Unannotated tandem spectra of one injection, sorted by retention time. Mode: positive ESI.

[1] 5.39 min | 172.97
(88.02 38);
(88.95 36);
(99.00 38);
(111.96 11);
(115.92 34);
(119.46 23);
(127.47 50);
(127.99 27);
(134.94 100);
(138.95 80);
(150.03 22);
(152.95 33);
(153.83 35);
(156.91 35);
(156.97 85);
(160.10 29)

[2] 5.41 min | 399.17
(83.38 39);
(170.62 44);
(175.07 40);
(196.09 49);
(205.98 48);
(209.08 48);
(210.08 69);
(213.08 85);
(231.93 36);
(262.83 35);
(267.90 40);
(284.41 38);
(295.12 100);
(299.11 58);
(310.91 34);
(313.88 50);
(314.90 38);
(328.90 34);
(329.02 34);
(355.15 38);
(358.38 33);
(399.16 52)

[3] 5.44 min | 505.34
(213.42 26);
(231.17 26);
(238.13 23);
(241.34 20);
(294.13 42);
(312.37 31);
(318.12 38);
(328.79 22);
(331.13 39);
(356.40 17);
(369.06 22);
(380.20 21);
(380.90 31);
(413.25 27);
(417.75 33);
(423.13 19);
(430.00 25);
(434.35 30);
(462.85 24);
(472.82 32);
(481.27 29);
(505.33 100)

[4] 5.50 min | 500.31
(109.10 49);
(119.08 44);
(121.10 34);
(123.08 46);
(126.02 69);
(133.10 51);
(135.12 54);
(145.10 37);
(147.12 39);
(157.10 46);
(161.13 52);
(177.13 41);
(191.14 43);
(215.18 49);
(229.19 51);
(243.17 43);
(321.25 81);
(322.26 43);
(339.27 57);
(357.21 43);
(398.86 38);
(464.28 100)

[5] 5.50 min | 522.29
(76.58 30);
(148.00 100);
(171.04 22);
(173.08 22);
(184.07 22);
(186.98 22);
(191.63 22);
(215.51 22);
(221.12 21);
(269.07 22);
(340.29 22);
(352.82 22);
(360.86 23);
(379.25 22);
(395.49 24);
(397.26 46);
(398.27 24);
(432.80 23);
(480.67 24);
(486.27 46);
(487.26 54);
(506.25 25)

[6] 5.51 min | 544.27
(133.10 17);
(135.05 18);
(188.26 17);
(224.01 13);
(238.95 13);
(255.90 15);
(262.10 13);
(267.99 14);
(276.90 16);
(311.47 16);
(333.85 15);
(339.28 16);
(339.48 20);
(355.85 19);
(368.88 18);
(378.35 15);
(413.92 13);
(432.35 13);
(458.79 14);
(506.23 14);
(524.50 16);
(544.27 100)

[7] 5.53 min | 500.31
(95.09 38);
(109.10 32);
(119.09 52);
(121.10 97);
(126.02 100);
(133.10 36);
(135.12 38);
(147.12 39);
(149.14 30);
(159.12 32);
(161.13 38);
(173.13 44);
(183.12 31);
(186.15 38);
(187.15 31);
(197.13 38);
(211.14 37);
(215.18 48);
(229.15 37);
(321.26 47);
(450.34 31);
(464.28 41)

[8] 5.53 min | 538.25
(169.99 25);
(217.97 27);
(240.88 24);
(312.46 28);
(321.46 26);
(329.48 27);
(339.49 25);
(342.89 25);
(393.15 25);
(427.06 29);
(429.83 34);
(429.90 28);
(467.82 25);
(490.99 39);
(502.23 56);
(502.28 24);
(503.24 57);
(520.25 100);
(521.25 35);
(522.24 27);
(538.25 35);
(538.33 31)

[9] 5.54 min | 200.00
(53.40 29);
(88.96 26);
(89.94 28);
(104.20 38);
(106.99 40);
(115.36 47);
(116.38 30);
(116.97 29);
(120.96 33);
(122.92 36);
(122.95 38);
(138.96 40);
(140.96 33);
(142.95 26);
(146.52 27);
(156.29 40);
(156.98 50);
(158.95 27);
(158.97 36);
(168.96 40);
(174.98 62);
(176.98 100)

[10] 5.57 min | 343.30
(73.73 24);
(93.07 27);
(104.33 28);
(122.95 17);
(123.12 23);
(130.24 18);
(137.49 22);
(140.00 25);
(151.93 17);
(158.92 20);
(183.17 23);
(223.90 27);
(237.12 19);
(240.23 100);
(241.23 28);
(246.37 21);
(256.89 20);
(264.89 21);
(275.34 23);
(282.39 25);
(283.90 24);
(289.09 22)

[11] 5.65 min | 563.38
(132.99 25);
(179.07 21);
(180.29 38);
(240.12 34);
(308.81 30);
(323.85 50);
(339.48 30);
(393.83 21);
(410.86 20);
(412.17 50);
(440.83 32);
(440.92 34);
(446.84 28);
(446.89 17);
(448.68 32);
(454.81 23);
(475.12 38);
(495.79 29);
(499.76 23);
(550.42 24);
(561.28 15);
(563.37 100)

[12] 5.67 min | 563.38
(112.70 18);
(121.08 26);
(134.94 20);
(169.99 20);
(236.12 23);
(294.09 24);
(300.12 31);
(311.86 24);
(314.19 13);
(315.37 14);
(323.17 23);
(342.85 20);
(346.07 17);
(372.87 24);
(394.85 16);
(408.71 23);
(429.25 12);
(459.98 18);
(517.82 14);
(545.96 9);
(560.40 15);
(563.37 100)

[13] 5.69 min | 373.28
(51.62 35);
(65.11 38);
(80.42 40);
(107.08 39);
(119.08 44);
(123.08 37);
(129.07 48);
(145.10 58);
(157.10 39);
(159.12 50);
(169.11 37);
(211.14 38);
(239.18 70);
(247.17 40);
(254.20 56);
(255.21 37);
(268.84 39);
(273.18 48);
(313.07 38);
(327.88 38);
(355.26 100);
(356.27 73)

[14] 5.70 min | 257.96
(86.86 34);
(89.05 35);
(111.87 40);
(140.92 42);
(146.99 52);
(149.05 50);
(154.62 42);
(158.93 33);
(168.93 36);
(182.91 45);
(190.41 41);
(190.92 49);
(197.02 47);
(198.92 35);
(199.50 39);
(199.93 100);
(200.92 34);
(200.94 46);
(216.93 39);
(234.95 36);
(236.95 38);
(252.95 40)

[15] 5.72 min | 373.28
(102.34 38);
(119.08 70);
(131.08 58);
(133.10 54);
(143.08 44);
(144.05 39);
(145.10 37);
(159.12 88);
(171.14 36);
(186.14 45);
(199.15 49);
(209.13 50);
(213.16 85);
(214.17 41);
(225.16 37);
(239.18 76);
(240.18 42);
(247.18 68);
(255.21 58);
(268.16 43);
(355.26 100);
(356.27 39)

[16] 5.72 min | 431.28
(56.21 20);
(123.23 21);
(127.11 20);
(179.03 22);
(244.99 19);
(253.85 26);
(270.87 24);
(288.01 26);
(308.99 32);
(319.12 20);
(325.88 28);
(326.53 23);
(333.83 22);
(337.31 19);
(347.84 27);
(355.27 21);
(379.89 19);
(384.85 26);
(387.85 20);
(389.22 25);
(431.28 100);
(431.35 21)

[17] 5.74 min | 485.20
(77.35 29);
(109.03 29);
(117.07 30);
(195.06 100);
(196.08 29);
(209.08 39);
(237.10 34);
(281.12 31);
(295.12 98);
(296.12 39);
(299.11 61);
(299.16 29);
(314.86 39);
(350.88 28);
(374.86 29);
(381.15 49);
(381.19 28);
(382.15 57);
(385.15 32);
(385.16 47);
(403.86 29);
(485.20 36)

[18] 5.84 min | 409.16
(45.28 18);
(47.37 21);
(102.38 16);
(133.03 19);
(239.03 22);
(247.89 18);
(262.17 16);
(269.02 17);
(295.89 17);
(300.40 16);
(302.32 22);
(302.48 18);
(307.88 20);
(310.91 16);
(325.73 22);
(332.59 18);
(336.83 21);
(364.91 17);
(388.26 16);
(403.81 16);
(409.16 100);
(409.21 21)

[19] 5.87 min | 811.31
(425.14 100);
(426.14 27);
(427.14 17)

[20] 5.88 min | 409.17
(66.54 5);
(101.71 5);
(101.78 6);
(122.02 8);
(147.11 5);
(151.00 4);
(153.03 5);
(155.87 6);
(165.03 5);
(185.02 6);
(213.25 5);
(269.93 5);
(279.32 6);
(289.10 10);
(307.63 5);
(323.08 6);
(352.87 4);
(356.85 6);
(360.07 7);
(368.88 5);
(388.88 7);
(409.16 100)

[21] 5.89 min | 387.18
(49.69 15);
(49.94 25);
(64.61 16);
(68.53 15);
(75.42 18);
(76.66 15);
(76.96 17);
(81.25 20);
(97.22 21);
(102.35 15);
(103.05 31);
(104.11 18);
(105.07 100);
(106.07 27);
(119.04 18);
(119.09 20);
(121.07 54);
(123.07 15);
(165.07 14);
(186.39 21);
(199.05 14);
(272.91 16)

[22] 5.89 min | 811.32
(66.68 5);
(135.99 6);
(183.74 6);
(206.95 5);
(237.29 6);
(241.50 6);
(311.14 7);
(329.25 5);
(395.70 5);
(409.17 5);
(410.17 6);
(424.12 6);
(424.17 5);
(425.14 100);
(426.14 37);
(426.21 6);
(427.14 19);
(428.14 8);
(598.76 6);
(684.65 5);
(723.84 5);
(744.69 6)

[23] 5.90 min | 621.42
(107.03 15);
(134.88 20);
(153.86 17);
(194.92 15);
(200.63 24);
(307.14 13);
(337.05 15);
(348.25 25);
(358.89 13);
(396.88 25);
(405.12 13);
(408.85 14);
(409.16 47);
(409.20 13);
(411.16 15);
(412.20 20);
(454.83 15);
(481.04 19);
(557.44 16);
(586.12 15);
(621.35 19);
(621.42 100)

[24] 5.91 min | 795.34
(314.22 13);
(340.87 13);
(393.73 27);
(405.03 9);
(408.03 7);
(409.16 100);
(409.50 5);
(410.16 25);
(411.16 29);
(423.80 7);
(450.64 24);
(538.48 14);
(571.72 24);
(588.75 19);
(603.74 25);
(628.93 8);
(643.27 17);
(650.72 29);
(662.20 8);
(670.69 13)

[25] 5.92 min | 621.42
(133.03 19);
(285.02 11);
(288.86 16);
(319.22 11);
(347.22 18);
(392.00 13);
(409.16 41);
(410.16 7);
(430.27 11);
(447.07 13);
(474.83 13);
(490.25 21);
(506.80 13);
(515.25 17);
(544.78 13);
(547.26 21);
(569.78 15);
(618.03 11);
(618.92 7);
(619.30 15);
(619.39 17);
(621.43 100)

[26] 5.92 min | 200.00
(67.47 23);
(95.09 23);
(117.55 31);
(119.21 29);
(120.96 30);
(122.95 31);
(128.95 25);
(134.94 29);
(138.96 31);
(138.98 22);
(140.96 56);
(155.05 28);
(156.97 27);
(158.97 60);
(161.91 25);
(172.02 35);
(173.10 28);
(174.98 38);
(175.97 24);
(176.98 100);
(193.05 25);
(194.91 36)

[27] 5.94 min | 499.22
(110.64 29);
(114.68 28);
(144.06 26);
(195.06 34);
(209.08 31);
(210.08 30);
(213.08 32);
(214.07 34);
(223.09 25);
(299.11 87);
(300.10 34);
(309.14 100);
(310.14 36);
(313.15 27);
(314.90 30);
(346.65 38);
(370.83 36);
(385.14 36);
(395.21 24);
(399.16 26);
(414.48 35);
(468.32 24)

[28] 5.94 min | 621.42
(49.98 21);
(107.08 11);
(137.16 21);
(140.07 13);
(255.14 16);
(258.89 20);
(306.98 12);
(329.18 14);
(351.17 18);
(372.75 17);
(388.87 18);
(408.83 12);
(409.17 19);
(411.19 13);
(454.80 24);
(458.80 17);
(470.22 18);
(490.80 15);
(523.78 20);
(579.36 14);
(621.42 100);
(621.49 18)

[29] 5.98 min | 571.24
(181.58 23);
(183.34 26);
(195.06 38);
(209.08 29);
(213.07 60);
(214.11 24);
(216.98 22);
(256.16 24);
(281.10 61);
(283.52 26);
(295.11 100);
(299.11 62);
(301.11 23);
(322.45 24);
(355.80 23);
(374.80 29);
(377.02 22);
(381.15 65);
(385.15 42);
(401.43 26);
(472.56 25);
(571.24 40)

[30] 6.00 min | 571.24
(96.13 21);
(123.12 19);
(195.06 94);
(209.08 66);
(214.08 23);
(214.12 24);
(281.10 60);
(282.10 27);
(295.11 66);
(296.12 26);
(298.53 19);
(299.11 34);
(300.12 34);
(367.14 24);
(381.15 62);
(382.16 22);
(385.15 45);
(394.81 19);
(467.18 25);
(468.19 51);
(471.18 22);
(571.23 100)

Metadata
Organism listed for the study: Actinomyces
MS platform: maXis
Study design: Fractions of extracts from 39 marine-derived actinomycete bacterial strains were analysed by LC-MS for natural product discovery. Solvent blanks are interspersed between samples. No experimental comparison is designed.
Project: ICBG Stuffs Upload
